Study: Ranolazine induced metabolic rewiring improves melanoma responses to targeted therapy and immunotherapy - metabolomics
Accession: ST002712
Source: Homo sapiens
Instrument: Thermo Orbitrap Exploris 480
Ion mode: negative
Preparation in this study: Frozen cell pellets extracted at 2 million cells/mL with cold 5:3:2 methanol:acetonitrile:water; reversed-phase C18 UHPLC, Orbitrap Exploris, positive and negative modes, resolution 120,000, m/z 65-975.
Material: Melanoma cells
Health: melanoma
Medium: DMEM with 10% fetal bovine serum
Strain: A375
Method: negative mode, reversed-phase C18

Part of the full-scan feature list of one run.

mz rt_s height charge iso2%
400.140 122 1.9e6 - -
473.283 122 1.9e6 - -
474.286 122 1.1e6 - -
116.929 122 8.3e6 - -
321.211 122 1.5e6 - -
425.258 122 7.8e5 - -
293.176 123 3.3e6 1 -
127.001 123 1.6e6 - -
470.261 123 2.1e6 1 -
446.170 123 1.7e6 1 -
343.213 123 1.7e6 1 -
357.134 123 1.3e6 1 -
419.151 123 1.2e6 1 37
83.025 124 1.4e6 - -
143.108 125 1.7e6 1 -
788.545 125 4.3e6 1 12
760.514 125 3.3e6 1 -
786.529 125 2.4e6 1 -
834.529 125 2.1e6 1 -
836.545 125 1.8e6 1 -
223.028 125 1.6e6 - -
299.186 125 1.2e6 1 -
366.222 125 1.0e6 - -
445.151 125 8.3e5 1 -
239.060 126 4.6e6 1 10
271.192 126 8.5e5 1 -
293.176 126 1.3e6 1 -
720.897 126 7.6e5 2 -
465.305 128 4.7e6 1 4
239.129 128 1.4e6 1 -
351.203 129 1.1e7 - -
365.164 129 3.6e6 1 -
411.170 129 1.7e6 - -
227.165 129 1.7e6 1 -
353.200 129 7.8e5 - -
106.041 129 1.0e6 - -
435.122 129 1.3e6 1 29
141.017 130 2.2e6 - -
285.207 130 8.0e5 1 -
141.017 130 2.2e6 - -
211.134 130 1.6e6 1 -
371.244 130 8.7e5 1 -
157.123 131 1.1e7 1 -
487.419 131 2.0e6 1 6
255.197 131 1.3e6 1 -
463.328 131 7.9e5 1 -
194.082 131 9.2e5 - -
134.895 132 1.4e6 - -
134.895 133 2.7e6 - -
366.222 133 1.4e6 1 -
352.207 133 1.2e6 - -
405.286 133 9.7e5 1 -
428.874 133 9.3e5 - -
865.503 133 9.1e5 1 -
425.185 133 1.8e6 - -
407.265 133 1.0e6 1 -
389.309 133 6.2e7 1 -
365.218 133 1.2e7 1 7
305.197 133 9.3e6 1 1
467.287 133 4.7e6 1 -
533.406 133 3.3e6 1 5
519.391 133 2.7e6 1 6
141.017 133 2.3e6 - -
403.289 133 1.0e6 1 -
375.294 134 2.6e7 1 3
313.079 134 2.6e6 - -
449.295 134 7.8e5 1 -
136.892 134 8.2e5 - -
391.306 134 2.0e6 1 -
257.176 134 1.8e6 1 -
283.264 134 1.1e6 - -
116.929 135 1.2e7 - -
388.155 135 3.9e6 1 3
171.139 135 1.4e7 1 -
501.435 135 2.9e6 1 5
106.041 135 1.8e6 - -
83.025 135 1.4e6 - -
477.344 135 1.2e6 1 -
141.017 137 2.5e6 - -
271.228 137 9.5e5 1 -
83.025 137 1.6e6 - -
134.895 138 2.1e6 - -
269.212 138 9.5e5 1 -
158.939 138 9.5e5 - -
366.221 139 1.3e6 - -
114.934 139 1.3e6 - -
445.353 139 7.5e6 1 4
431.338 139 2.5e6 1 4
421.309 139 1.5e6 1 29
443.242 139 1.8e6 - -
391.315 139 1.6e6 - -
185.155 139 8.3e5 - -
343.171 140 2.5e6 1 -
313.239 140 1.5e6 1 -
366.222 140 1.1e6 - -
141.017 140 2.3e6 - -
117.929 140 2.9e6 - -
83.025 140 1.4e6 - -
341.174 141 2.8e6 - -
907.534 141 2.2e6 1 17
